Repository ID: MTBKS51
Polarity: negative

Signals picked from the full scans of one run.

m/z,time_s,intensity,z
184.863,906,1.5e1,-
210.816,906,1.3e1,-
153.872,906,1.0e1,-
234.829,907,2.4e1,-
310.746,907,1.6e1,-
162.839,907,1.3e1,-
485.278,908,4.1e1,-
198.861,908,1.8e1,-
311.170,908,8.1e0,-
216.851,909,4.2e1,-
637.144,909,1.6e1,-
141.924,909,1.3e1,-
292.779,909,9.1e0,-
162.837,909,8.1e0,-
135.895,910,1.7e1,-
397.222,911,1.2e1,-
234.821,911,2.0e1,-
421.231,912,2.5e1,-
123.905,912,1.2e1,-
210.825,913,2.1e1,-
102.932,913,1.3e1,-
216.854,913,4.6e1,-
120.900,913,1.2e1,-
376.722,913,9.0e0,-
396.270,914,2.5e1,-
141.920,915,1.3e1,-
208.826,915,2.8e1,-
308.752,916,2.2e1,-
155.867,916,1.2e1,-
118.927,916,2.5e1,-
210.822,916,1.9e1,-
168.840,917,1.2e1,-
637.139,917,1.4e1,-
125.894,917,9.4e0,-
118.923,918,3.2e1,-
925.218,918,1.9e1,-
162.841,918,1.2e1,-
174.864,919,3.1e1,-
274.789,919,3.1e1,-
263.165,919,2.7e1,-
197.857,919,1.5e1,-
397.225,920,1.4e1,-
316.778,920,1.4e1,-
494.108,920,8.1e0,-
421.223,920,2.7e1,-
310.746,920,1.8e1,-
684.487,920,1.7e1,-
141.921,920,1.1e1,-
457.314,921,3.9e1,-
208.827,921,2.9e1,-
714.176,921,1.4e1,-
294.177,921,1.1e1,-
174.861,922,3.0e1,-
169.878,922,1.5e1,-
197.804,922,9.1e0,-
114.932,923,4.0e1,-
102.939,923,2.0e1,-
283.783,923,1.3e1,-
170.831,923,9.1e0,-
425.269,923,1.5e1,-
339.206,924,1.4e1,-
311.169,924,9.1e0,-
125.877,924,8.1e0,-
123.903,924,1.6e1,-
383.707,924,1.0e1,-
113.928,925,3.6e1,-
628.424,925,1.3e1,-
485.281,926,4.3e1,-
683.457,926,3.4e1,-
713.178,926,2.9e1,-
118.926,926,3.7e1,-
114.936,926,3.6e1,-
585.363,926,2.1e1,-
272.786,927,2.3e1,-
299.780,927,1.6e1,-
113.926,927,3.3e1,-
208.823,927,2.5e1,-
263.165,927,2.0e1,-
187.854,927,1.1e1,-
471.330,927,1.0e1,-
321.214,928,1.9e1,-
310.742,928,1.8e1,-
492.120,929,1.4e1,-
183.855,929,1.1e1,-
465.338,929,1.8e1,-
283.788,929,1.6e1,-
1002.240,929,8.5e0,-
479.360,930,1.3e1,-
485.286,931,3.7e1,-
339.198,931,2.2e1,-
198.860,931,1.5e1,-
714.170,932,1.9e1,-
174.867,932,2.6e1,-
102.930,932,1.9e1,-
376.718,932,1.4e1,-
326.182,933,1.6e1,-
457.316,933,1.5e1,-
145.924,933,1.2e1,-
217.858,933,1.9e1,-
486.284,934,2.0e1,-
292.780,934,1.3e1,-
713.176,934,2.9e1,-
272.788,934,2.3e1,-
201.855,935,2.5e1,-
208.826,935,2.3e1,-
184.864,935,2.2e1,-
118.932,935,2.0e1,-
494.105,935,1.8e1,-
234.816,935,2.4e1,-
169.877,935,1.5e1,-
274.784,936,2.6e1,-
397.229,936,1.0e1,-
485.280,937,3.9e1,-
174.864,937,1.8e1,-
276.787,937,1.5e1,-
236.811,937,6.2e0,-
197.858,938,2.1e1,-
290.787,938,1.5e1,-
376.708,938,1.3e1,-
425.266,938,1.2e1,-
381.277,938,4.2e1,-
210.825,938,1.9e1,-
486.274,938,1.4e1,-
101.932,939,4.2e1,-
408.669,939,1.3e1,-
683.467,940,3.0e1,-
382.280,940,1.6e1,-
407.267,940,1.3e1,-
308.748,940,2.8e1,-
374.718,940,2.0e1,-
321.222,940,1.4e1,-
114.935,941,3.4e1,-
232.824,941,1.0e1,-
197.857,942,2.4e1,-
685.499,942,2.1e1,-
339.204,942,1.3e1,-
135.895,943,1.7e1,-
297.784,943,8.1e0,-
274.792,943,2.9e1,-
197.805,943,1.6e1,-
216.853,944,4.6e1,-
118.927,944,2.7e1,-
593.143,944,7.1e0,-
263.167,945,2.5e1,-
201.854,945,3.3e1,-
169.879,945,1.2e1,-
234.818,946,3.1e1,-
339.200,946,1.8e1,-
214.868,946,1.0e1,-
492.097,947,2.0e1,-
174.865,947,1.7e1,-
299.256,947,1.4e1,-
120.907,947,1.1e1,-
126.922,947,7.1e0,-
160.845,947,1.6e1,-
144.920,948,3.8e1,-
387.701,948,1.4e1,-
357.164,949,3.2e1,1
113.926,949,4.1e1,-
183.862,949,1.4e1,-
695.554,949,1.3e1,-
457.313,950,1.6e1,-
114.933,951,3.4e1,-
409.272,951,3.0e1,-
273.781,951,1.0e1,-
216.854,951,4.0e1,-
713.176,951,3.3e1,-
308.757,951,2.7e1,-
184.861,951,2.4e1,-
451.330,951,1.8e1,-
118.902,951,1.5e1,-
141.926,951,1.2e1,-
284.790,952,1.3e1,-
202.853,952,8.1e0,-
201.855,952,2.9e1,-
613.401,952,2.1e1,-
283.791,952,1.4e1,-
310.745,953,1.4e1,-
299.778,953,1.5e1,-
125.928,954,4.7e1,-
272.793,954,1.7e1,-
118.898,954,1.3e1,-
197.806,955,2.4e1,-
184.864,956,3.1e1,-
272.790,956,1.8e1,-
316.776,956,1.5e1,-
203.847,956,9.0e0,-
692.520,956,1.3e1,-
102.946,957,1.5e1,-
187.847,957,7.1e0,-
102.933,958,2.0e1,-
453.329,958,4.4e1,-
499.356,958,2.8e1,-
208.825,958,1.5e1,-
657.386,958,6.6e0,-
925.231,959,2.8e1,-
118.931,959,2.5e1,-
142.943,959,8.1e0,-
195.809,959,2.6e1,-
465.334,959,2.6e1,-
308.746,960,2.4e1,-
407.255,960,1.4e1,-
311.175,960,8.1e0,-
197.853,961,2.0e1,-
410.261,961,6.8e0,-
325.188,961,4.1e1,1
409.269,961,3.4e1,-
236.821,961,2.1e1,-
183.859,961,8.9e0,-
234.817,962,3.9e1,-
219.846,962,1.4e1,-
713.181,962,3.3e1,-
339.199,963,2.2e1,-
715.185,963,1.2e1,-
471.331,963,1.1e1,-
125.875,963,6.1e0,-
691.537,964,1.8e1,-
263.164,964,2.6e1,-
637.155,964,1.5e1,-
162.839,965,2.2e1,-
726.425,965,1.8e1,-
174.864,965,1.8e1,-
102.936,965,2.0e1,-
374.706,965,8.1e0,-
144.924,966,4.1e1,-
441.246,966,9.5e0,-
123.901,966,9.2e0,-
517.123,966,5.7e0,-
208.826,966,1.6e1,-
583.364,966,9.1e0,-
505.188,967,1.1e1,-
118.926,967,2.3e1,-
126.932,967,5.2e0,-
655.506,968,3.8e1,-
221.843,968,1.0e1,-
745.503,968,5.1e0,-
406.272,969,3.1e1,-
146.930,969,1.0e1,-
325.185,969,4.2e1,-
272.789,970,1.5e1,-
599.375,970,1.1e1,-
485.274,970,3.8e1,-
218.828,970,3.0e1,-
406.264,971,2.9e1,-
135.897,971,1.6e1,-
696.549,971,1.1e1,-
125.899,971,6.4e0,-
693.519,971,6.1e0,-
887.682,971,1.1e1,-
160.844,972,2.4e1,-
457.299,972,7.2e0,-
195.812,972,2.6e1,-
182.986,972,1.4e1,-
465.336,973,3.0e1,-
714.165,973,2.0e1,-
901.649,973,1.5e1,-
123.900,973,1.0e1,-
184.864,973,3.9e1,-
618.952,973,6.1e0,-
199.803,974,1.7e1,-
468.307,974,1.5e1,-
264.168,974,1.3e1,-
241.791,974,6.4e0,-
127.874,974,6.1e0,-
101.929,975,3.9e1,-
235.820,975,1.2e1,-
494.108,975,1.1e1,-
102.934,976,1.8e1,-
118.899,976,1.4e1,-
185.871,976,1.1e1,-
507.349,976,8.1e0,-
617.382,976,5.1e0,-
263.167,976,3.3e1,-
236.814,977,1.8e1,-
927.221,977,1.0e1,-
441.242,977,9.2e0,-
162.841,977,3.3e1,-
135.893,977,2.0e1,-
219.849,977,1.6e1,-
201.857,978,3.2e1,-
406.276,978,3.2e1,-
125.927,978,2.6e1,-
421.223,978,1.4e1,-
901.647,978,2.6e1,-
466.337,978,1.2e1,-
468.317,978,1.1e1,-
713.508,978,1.0e1,-
114.933,979,1.8e1,-
233.151,979,1.1e1,-
123.901,979,9.1e0,-
120.901,979,6.9e0,-
197.809,980,4.0e1,-
132.869,980,1.6e1,-
789.185,980,1.4e1,-
425.082,980,7.1e0,-
406.270,980,3.5e1,-
164.837,980,1.3e1,-
1001.256,980,1.3e1,-
218.824,981,3.1e1,-
482.339,981,1.7e1,-
425.108,981,1.1e1,-
495.339,981,4.2e1,-
220.826,981,1.7e1,-
926.209,981,1.5e1,-
118.928,981,1.3e1,-
146.936,981,5.1e0,-
234.822,982,4.5e1,-
144.920,982,4.4e1,-
325.180,982,4.3e1,-
178.839,982,1.6e1,-
235.819,982,1.4e1,-
737.589,982,5.1e0,-
486.277,982,1.3e1,-
185.864,982,7.3e0,-
639.496,983,7.1e0,-
1002.257,983,6.1e0,-
222.839,983,1.6e1,-
669.506,983,1.5e1,-
195.809,984,3.4e1,-
263.165,984,3.3e1,-
901.651,984,3.0e1,-
482.330,984,1.4e1,-
137.892,984,7.1e0,-
714.482,984,6.1e0,-
574.429,984,2.1e1,-
433.319,984,6.1e0,-
738.529,984,4.1e0,-
201.856,985,3.5e1,-
481.333,985,3.1e1,-
168.987,985,8.1e0,-
277.157,985,6.1e0,-
325.189,986,3.6e1,-
132.989,986,8.1e0,-
641.438,986,1.6e1,-
915.607,987,6.1e0,-
197.810,987,4.4e1,-
758.418,987,1.9e1,-
494.102,987,7.1e0,-
449.294,987,7.1e0,-
925.218,988,3.6e1,1
198.860,988,2.0e1,-
102.935,988,1.9e1,-
692.528,988,1.0e1,-
164.838,988,2.0e1,-
102.929,988,1.2e1,-
216.844,989,1.6e1,-
637.135,989,1.6e1,-
699.490,989,1.3e1,-
614.467,989,2.5e1,-
711.475,990,4.2e1,-
118.930,990,9.4e0,-
120.994,990,2.3e1,-
164.835,990,1.4e1,-
653.508,990,9.7e0,-
705.461,991,6.6e0,-
199.804,991,3.5e1,-
114.934,991,1.4e1,-
691.533,992,2.1e1,-
667.510,992,1.5e1,-
466.341,992,1.4e1,-
1002.289,992,1.1e1,-
325.181,992,3.7e1,-
670.445,992,1.8e1,-
132.994,992,1.1e1,-
585.356,992,1.0e1,-
503.249,993,1.1e1,-
185.869,993,7.1e0,-
256.098,993,7.1e0,-
397.220,993,6.1e0,-
710.549,993,5.1e0,-
713.183,994,3.5e1,-
925.222,994,3.4e1,1
218.828,994,3.3e1,-
339.204,994,1.6e1,-
222.837,994,1.6e1,-
264.164,994,1.0e1,-
144.923,994,4.1e1,-
202.860,994,9.1e0,-
573.418,995,2.3e1,-
805.602,995,1.6e1,-
629.409,995,6.1e0,-
234.821,995,3.7e1,-
263.161,995,3.2e1,-
395.251,995,1.6e1,-
118.930,995,8.6e0,-
682.497,996,1.3e1,-
1003.248,996,8.1e0,-
901.673,996,3.3e1,-
468.348,997,3.3e1,-
681.506,997,2.2e1,-
202.853,997,9.8e0,-
197.812,998,2.4e1,-
132.993,998,9.1e0,-
713.168,999,3.0e1,-
667.507,999,9.1e0,-
263.165,999,3.6e1,-
1001.278,999,1.6e1,-
425.107,999,1.1e1,-
741.549,999,6.1e0,-
465.339,1000,3.1e1,-
